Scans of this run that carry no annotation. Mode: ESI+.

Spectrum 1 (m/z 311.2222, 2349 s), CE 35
strong (>30%): 293.2500
medium (5-30%): 246.1591 247.0231 248.0254 283.0107 284.0202
weak (<5%): 177.1631 204.0550 205.0433 245.1416 269.0078 270.0432 275.1554

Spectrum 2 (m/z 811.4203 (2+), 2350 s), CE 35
strong (>30%): 680.2371 736.7713
medium (5-30%): 666.4813 680.9144 722.7708 728.0851 737.5117 788.5075 793.3611 794.1325 1066.4891 1164.4875 1165.5349 1166.4615 1222.5923
weak (<5%): 665.7216 671.7486 681.5961 723.4955 801.9493 994.4289 995.5078 1065.6370 1221.6040 1223.5127

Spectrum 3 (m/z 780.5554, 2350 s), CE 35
strong (>30%): 500.3220 502.3164 520.4199 597.4792 697.4123 721.4630
medium (5-30%): 307.0888 308.1609 323.0604 337.3293 424.0629 440.3826 471.2793 472.2396 479.3099 501.3102 518.4590 519.7420 530.2382 536.3637 541.3831 622.5892 624.0445 682.3376 710.3802 728.0804 731.4918 762.7004

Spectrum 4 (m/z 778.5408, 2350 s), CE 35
strong (>30%): 455.4210 478.3727 500.2831 518.3459 548.2016 553.7371 562.7863 593.6326 637.1349 716.2897 738.3021 760.3144 765.7499
medium (5-30%): 397.0511 441.4208 595.3264 622.3214 635.2447 649.9246 658.1483 670.7674 703.8640 724.0329 729.8288 745.0991

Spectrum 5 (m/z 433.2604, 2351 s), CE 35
strong (>30%): 251.1251 269.0330
medium (5-30%): 147.1409 215.2516 233.1948 415.1717
weak (<5%): 137.0692 149.1498 151.1550 165.1310 195.2251 414.5009

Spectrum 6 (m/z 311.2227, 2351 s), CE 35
strong (>30%): 246.0554 248.0480 284.0483
medium (5-30%): 177.0585 203.9562 206.0226 209.1884 210.1258 211.1994 245.0854 247.0985 249.1283 269.0628 270.0273 283.1058 293.2335
weak (<5%): 178.9827 181.9216 205.0203 208.2307 218.0200 227.0065 241.9864 268.0865 282.2115

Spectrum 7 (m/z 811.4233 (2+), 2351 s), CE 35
strong (>30%): 680.2571 736.8223
medium (5-30%): 666.5209 680.9988 722.7477 723.5464 737.5497 788.6016 793.5566 1066.4594 1164.6869 1165.5486 1166.5051 1222.4623
weak (<5%): 308.3019 665.8035 671.7065 682.3419 727.8275 728.5602 789.4788 802.0606 995.4725 1065.4360 1067.5396 1137.6702 1223.6096

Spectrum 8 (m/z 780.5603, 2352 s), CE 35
strong (>30%): 500.2719 502.4771 597.4552 721.2906 762.5007
medium (5-30%): 307.2974 308.2577 311.8684 420.9801 472.3254 503.8978 507.4263 519.9059 608.4509 697.3597 756.0440 763.3214
weak (<5%): 470.9633 494.9855 520.6758 635.3818 671.3556 712.6476 714.3693 730.4618 742.8503

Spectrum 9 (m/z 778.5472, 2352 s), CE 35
strong (>30%): 500.4388 553.7998 638.4640 649.8708 664.5135
medium (5-30%): 362.4382 444.4549 502.4072 518.1271 595.3693 630.1988 647.3253 680.7115 712.2189 719.2153 734.5331 735.4363 758.4094
weak (<5%): 372.8146 476.1179 493.5781 636.6234 648.3795 678.4752 720.5214 744.5323 760.9632

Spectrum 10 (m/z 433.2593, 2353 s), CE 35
strong (>30%): 251.1170
medium (5-30%): 147.1320 215.1425 233.1800 269.1226 415.1516
weak (<5%): 133.1654 135.1423 137.0179 151.0573 155.1585 165.1404 169.2091 414.4907

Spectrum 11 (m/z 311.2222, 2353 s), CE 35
strong (>30%): 293.1932
medium (5-30%): 246.0235 247.0558 269.0401 282.9981 283.9536
weak (<5%): 204.0021 204.9636 206.0563 210.1462 244.9591 248.1035 270.0176 275.2118

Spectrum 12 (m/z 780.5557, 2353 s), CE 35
strong (>30%): 502.4000 697.4503 721.2800
medium (5-30%): 352.2030 374.1711 464.4982 466.9640 471.3673 472.0969 478.3748 500.2618 501.2202 518.3449 520.1716 597.3732 624.2714 637.5070 671.4265 721.8805 735.7997 762.5267
weak (<5%): 492.4582 680.4722 763.6469

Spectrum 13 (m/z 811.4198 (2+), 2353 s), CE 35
strong (>30%): 680.2039 736.7701 737.4994
medium (5-30%): 666.2125 681.0464 722.7912 788.5168 793.8841 1065.5045 1066.5112 1164.6477 1165.5115 1166.4930 1222.5593
weak (<5%): 308.2955 666.8339 723.4437 727.7267 728.4896 789.3696 793.2726 794.5631 802.0323 995.4658 1067.4730 1221.3994 1223.5962 1359.7335

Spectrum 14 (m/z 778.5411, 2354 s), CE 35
strong (>30%): 500.2895 502.3188 518.3266 553.3848 637.7657 649.7687 765.6287
medium (5-30%): 362.7726 389.3071 419.1407 441.4010 442.4726 484.3341 502.9435 610.2780 615.5064 638.7244 648.3388 650.4660 665.8426 677.1553 695.7986 719.2949 728.0210 729.0148 746.3183 755.3824 760.3841

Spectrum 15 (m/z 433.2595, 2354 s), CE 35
strong (>30%): 251.1202
medium (5-30%): 147.1174 215.2164 233.1987 269.2152 415.2009
weak (<5%): 133.1401 137.1167 151.1292 165.0967

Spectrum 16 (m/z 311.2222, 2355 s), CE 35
strong (>30%): 246.0347 248.1142 269.9437 282.9865 284.0554
medium (5-30%): 177.0094 204.0326 206.0999 210.2194 211.0748 227.0644 245.0461 246.9822 269.0039 293.1458
weak (<5%): 182.0857 203.0592 205.0880 207.9792 209.0846 242.1031 249.0820 268.1498 282.0031

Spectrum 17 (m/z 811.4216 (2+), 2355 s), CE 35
strong (>30%): 680.3427 736.9669
medium (5-30%): 666.4684 681.0063 722.9534 788.5336 793.7492 1066.4762 1164.5425 1165.4893 1166.4653 1222.5588
weak (<5%): 308.2625 665.7181 727.8643 794.5116 801.9061 994.4866 995.4074 1065.4783 1221.4471

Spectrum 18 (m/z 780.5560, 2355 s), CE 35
strong (>30%): 520.3901 721.3577 762.3867
medium (5-30%): 307.3584 379.3996 384.3539 471.0492 471.7986 472.4052 499.9350 500.8613 501.6104 502.4647 518.5864 526.5757 531.4797 597.4176 601.4101 608.5702 639.4730 648.7420 661.7404 667.3226 697.3264 698.6849 720.7195 729.4332 736.4385

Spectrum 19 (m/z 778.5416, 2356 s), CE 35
strong (>30%): 500.3272 518.1326 554.3880 638.1039
medium (5-30%): 444.3110 478.3124 479.5797 496.8339 502.8962 553.5259 558.8945 595.5605 606.1976 631.4479 650.4858 678.5717 705.0667 743.4573 746.3963 760.3481
weak (<5%): 575.4683 727.1247

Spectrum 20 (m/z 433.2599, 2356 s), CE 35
strong (>30%): 233.2120 251.1317
medium (5-30%): 147.1241 215.2444 269.1385 415.0172
weak (<5%): 151.0723 155.1678 165.0972 169.1495

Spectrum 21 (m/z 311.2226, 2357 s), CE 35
strong (>30%): 246.0901 247.0882 248.1289 270.0649 283.0998 284.0980
medium (5-30%): 177.0109 204.0312 205.0722 206.0625 209.1280 210.1320 211.0626 245.1392 249.1508 267.8681 268.9340 293.3003
weak (<5%): 179.0157 180.1337 182.0143 201.2244 203.0980 208.1880 227.0343 241.9887 281.9931

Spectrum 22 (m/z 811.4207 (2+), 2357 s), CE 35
strong (>30%): 680.2850 736.7983 737.4151
medium (5-30%): 666.1784 680.9689 722.8951 788.3253 789.0269 793.7305 802.1604 1065.5177 1066.4780 1164.4912 1165.5647 1166.5327 1222.6039
weak (<5%): 308.2996 439.2947 667.0434 723.5734 727.6404 728.3910 738.1198 794.5370 994.3872 995.3342 1221.6758 1223.4124

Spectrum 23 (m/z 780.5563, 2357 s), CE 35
strong (>30%): 721.5058
medium (5-30%): 260.1762 463.5229 470.2016 472.1685 489.4911 493.3851 500.5226 502.7529 518.3983 520.2687 538.4651 572.5777 575.7941 578.6083 597.3813 625.3560 646.4296 697.2948 715.8923 730.2784 739.3864 762.5350 763.6224
weak (<5%): 404.2891 443.4935 552.5009 668.7480

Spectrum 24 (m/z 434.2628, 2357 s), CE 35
strong (>30%): 251.2341 252.1952 416.0300
medium (5-30%): 138.1121 183.2183 215.2011 216.0922 234.0637 269.1965 270.1193 402.2607 424.9355
weak (<5%): 135.1784 152.1369 155.0890 173.9406 180.9889 257.2090 296.3522 311.1316 362.0736 417.4867

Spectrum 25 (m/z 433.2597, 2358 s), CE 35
strong (>30%): 251.1443
medium (5-30%): 147.1794 215.2440 233.2274 269.0442 415.1796
weak (<5%): 135.1773 165.1737 169.2044

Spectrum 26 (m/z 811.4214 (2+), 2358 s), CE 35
strong (>30%): 680.2523 736.9354
medium (5-30%): 666.2944 680.9918 722.9569 737.8825 788.5079 793.6666 1066.4558 1164.6544 1165.5234 1222.5364
weak (<5%): 667.0948 728.0900 802.2508 1065.3995 1166.4592 1221.5256

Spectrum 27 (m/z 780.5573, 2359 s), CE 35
strong (>30%): 500.2516 502.4525 520.1801 553.3106 597.4256 652.4128 697.3941 721.2656
medium (5-30%): 240.1087 341.0223 419.2325 467.4982 471.3913 478.3171 504.3005 563.6424 565.0703 572.3182 575.7769 608.5900 618.5936 639.5933 647.4706 680.3574 682.1134 688.9088 730.1055 762.3663

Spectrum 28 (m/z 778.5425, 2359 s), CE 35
strong (>30%): 500.3044 502.3109 518.3352 649.5116
medium (5-30%): 257.9147 373.4372 473.2155 478.3396 503.1863 511.2576 522.9346 535.3823 536.4801 539.8139 554.2361 555.4043 592.1701 595.5698 636.4859 650.1968 678.4434 700.6478 723.0441 760.6353 761.5037
weak (<5%): 333.9197 651.1555 741.7436

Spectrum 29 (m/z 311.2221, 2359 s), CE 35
strong (>30%): 246.0677 248.1128 283.0639 284.0861
medium (5-30%): 177.0946 204.0907 206.0590 210.0960 211.0641 245.1232 247.1007 249.0703 269.0331 269.9799 293.2512
weak (<5%): 129.1546 179.0174 182.1430 203.2496 205.0790 208.0659 209.1046 227.0046 240.9855 244.2305 282.0408

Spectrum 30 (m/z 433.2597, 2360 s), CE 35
strong (>30%): 251.1427
medium (5-30%): 147.1687 215.1868 233.2043 269.1323 414.9548
weak (<5%): 133.1624 135.1769 149.1384 151.1872 155.1361 165.1436 169.2057

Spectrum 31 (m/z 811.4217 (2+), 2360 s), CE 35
strong (>30%): 680.3668 736.9041
medium (5-30%): 666.4567 723.0483 737.9813 788.2920 789.0357 793.7205 1066.5834 1164.5791 1165.5985 1166.6652 1222.6575
weak (<5%): 665.8188 681.5124 722.3094 728.0451 794.4724 802.4940 994.6399 995.6108 1065.5028 1067.5569 1137.5125 1221.6404 1223.6016

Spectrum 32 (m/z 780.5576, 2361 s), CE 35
strong (>30%): 721.3152
medium (5-30%): 307.2590 471.2698 478.2826 492.4572 500.3267 502.3380 518.4609 520.3180 553.7236 597.4893 645.7081 667.3827 668.4728 692.9069 697.7543 698.8480 752.9564 757.1511 763.5806
weak (<5%): 474.4204 524.2190 595.5334 608.4664 629.3250 630.7270 674.4107 702.5186

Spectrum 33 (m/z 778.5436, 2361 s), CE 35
strong (>30%): 479.3943 500.3875 502.5325 503.5420 518.2607 553.3990 649.9037 698.3840
medium (5-30%): 285.9160 411.4333 478.5759 480.3143 554.0854 589.7316 595.6214 606.1933 616.5281 637.8977 640.4048 648.3928 650.5921 661.6105 719.2271 735.2733 743.3033 760.3507 761.3976 762.3187

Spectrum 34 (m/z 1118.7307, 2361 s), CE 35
strong (>30%): 525.3839 609.1691 664.9816 739.4568 743.1993 882.2054 934.7972
medium (5-30%): 479.3512 610.2212 774.1006

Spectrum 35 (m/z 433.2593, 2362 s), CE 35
strong (>30%): 251.1328
medium (5-30%): 147.0846 215.1759 233.2604 269.1930 415.1620
weak (<5%): 137.1675 149.0809 151.1957 165.1784 195.1341

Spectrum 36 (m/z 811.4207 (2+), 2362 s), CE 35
strong (>30%): 680.2015 736.7461 737.4673
medium (5-30%): 666.4548 680.9944 722.7894 728.0508 788.4769 793.2242 793.9634 1065.4126 1066.4221 1164.5557 1165.5272 1222.5236
weak (<5%): 308.1240 665.8129 723.4680 780.0620 801.8743 994.4481 995.3925 1067.5063 1166.4662 1221.5524 1223.6094

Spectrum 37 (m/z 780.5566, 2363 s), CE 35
strong (>30%): 500.4145 597.5220 697.2446 721.3663
medium (5-30%): 357.3137 501.1965 502.3611 511.8791 518.4380 520.3281 555.4351 570.9727 630.6699 662.5600 713.7628 722.2928 723.2192 758.4041 762.8030 763.5496
weak (<5%): 376.0942 468.7444 503.1537 519.2742 599.5924 608.6588 698.8577 717.2761

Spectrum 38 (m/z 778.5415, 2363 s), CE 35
strong (>30%): 500.4229 553.7202 649.8821
medium (5-30%): 312.3361 341.2922 415.3984 478.5424 479.5479 502.2476 518.3223 547.1375 569.8222 582.3071 647.2366 648.3649 653.0056 712.4765 760.3306 770.3532
weak (<5%): 343.0931 485.3917 606.3544 681.1357 761.6971

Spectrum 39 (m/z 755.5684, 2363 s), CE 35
strong (>30%): 297.2975 381.2467 472.7338 569.5641 583.4492 657.5984 709.4896 737.5200
medium (5-30%): 380.3846 419.3160 605.0944 614.2825 628.2847 696.5416 719.4391

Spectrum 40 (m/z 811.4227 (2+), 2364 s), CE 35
strong (>30%): 680.2422 736.7723 737.4116
medium (5-30%): 666.1581 681.0178 723.0671 728.0569 788.3236 789.0369 793.5641 1066.5000 1164.5669 1165.5194 1166.4735 1222.5361
weak (<5%): 456.2683 538.2735 667.1130 722.4083 738.0399 794.4785 802.0571 994.5388 995.4397 1065.5028 1067.5740 1221.5684 1223.5425

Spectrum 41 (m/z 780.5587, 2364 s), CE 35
strong (>30%): 502.2888 518.2433 597.5626 721.4667
medium (5-30%): 277.3117 307.9965 334.1146 465.7860 478.6609 492.5731 520.3687 524.2000 566.1832 639.5882 640.2193 664.1528 697.4312 730.5054 744.3122 762.3312
weak (<5%): 312.3072 392.2949 421.2478 472.3600 499.8577 505.3430 613.1746 671.6086

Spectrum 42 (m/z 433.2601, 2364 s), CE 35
strong (>30%): 233.2929 251.1606 269.1379
medium (5-30%): 147.1704 165.1548 215.1602 415.0885
weak (<5%): 133.0598 137.0711 151.1993 169.0752 187.2031 373.3089 416.2823

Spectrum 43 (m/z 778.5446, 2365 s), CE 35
strong (>30%): 336.9678 478.4828 500.3326 518.3112 553.8436 760.1592
medium (5-30%): 357.3426 454.9320 467.0822 502.3688 503.4098 521.9561 550.5164 577.4341 595.3410 606.5917 650.2005 677.2486 680.7740 691.6362 717.3245 737.6447
weak (<5%): 476.7077 634.4656 637.4194 639.4235 652.5905 719.3591

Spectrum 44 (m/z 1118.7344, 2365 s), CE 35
strong (>30%): 414.7761 573.2012 659.1473 721.5459 838.5374 855.3840
medium (5-30%): 722.8986

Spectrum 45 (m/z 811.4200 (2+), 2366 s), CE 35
strong (>30%): 680.5892 736.9111
medium (5-30%): 666.6066 679.9597 723.0554 728.1570 737.8862 788.3120 789.0249 793.5783 1066.4812 1164.6512 1165.5806 1222.6080
weak (<5%): 665.7597 794.4859 802.1669 994.4936 995.4835 1065.4789 1067.5911 1166.6326 1221.4154

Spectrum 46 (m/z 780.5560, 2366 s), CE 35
strong (>30%): 502.4348 597.4997 721.2720
medium (5-30%): 383.2912 500.2019 518.3674 520.4013 530.8698 532.3061 568.5214 576.4271 587.2933 599.6395 617.8369 639.1305 679.6323 697.8132 706.7258 755.3781 762.1684
weak (<5%): 353.4152 492.4873 505.4974 600.3890 646.2305 663.2846 680.4234 759.0762

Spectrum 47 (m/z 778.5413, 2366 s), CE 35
strong (>30%): 478.5610 500.4698 553.6787 649.6716
medium (5-30%): 409.1898 455.5111 476.3781 490.8829 502.5127 503.6110 518.4799 535.6057 536.6483 600.6355 605.3362 637.7837 683.2314 688.1990 703.8718 737.5168 742.7204 759.9261
weak (<5%): 338.9550 371.9640 440.7774 562.2974 719.1445 738.5464

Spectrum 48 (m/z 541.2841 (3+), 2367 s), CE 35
strong (>30%): 736.5740
medium (5-30%): 491.3584 509.6550
weak (<5%): 482.0480 497.7798 525.6594 626.2348 679.9942

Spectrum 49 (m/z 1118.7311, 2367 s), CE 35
strong (>30%): 397.1046 609.1288 645.3198 710.6874 743.6205 883.0519 918.6400 1086.6466
medium (5-30%): 838.3251 1054.9971

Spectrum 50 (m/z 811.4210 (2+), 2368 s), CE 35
strong (>30%): 680.2374 736.9005
medium (5-30%): 666.2623 680.9204 722.8061 737.8763 788.4545 793.6859 1065.4164 1066.4545 1164.5281 1165.5381 1166.5839 1222.5975
weak (<5%): 666.9501 671.8387 723.6296 728.0197 794.6307 802.1834 995.4687 1221.6245

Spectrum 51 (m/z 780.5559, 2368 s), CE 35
strong (>30%): 721.4114
medium (5-30%): 474.5674 476.7122 500.4148 502.3330 506.2268 518.1336 519.6633 520.4268 597.3961 615.7113 626.0149 648.4673 652.5552 682.6871 697.3640 761.5696 762.4420
weak (<5%): 280.9055 455.1086 462.5180 577.7436 618.4134 630.2241 691.3792 736.6548 743.6153 744.3638

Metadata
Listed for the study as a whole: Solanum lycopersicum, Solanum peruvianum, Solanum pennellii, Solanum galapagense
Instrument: LTQ-FT (Thermo Fisher Scientific)
This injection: organism: Solanum galapagense; tissue: fruit; cultivar: LA1408
Study: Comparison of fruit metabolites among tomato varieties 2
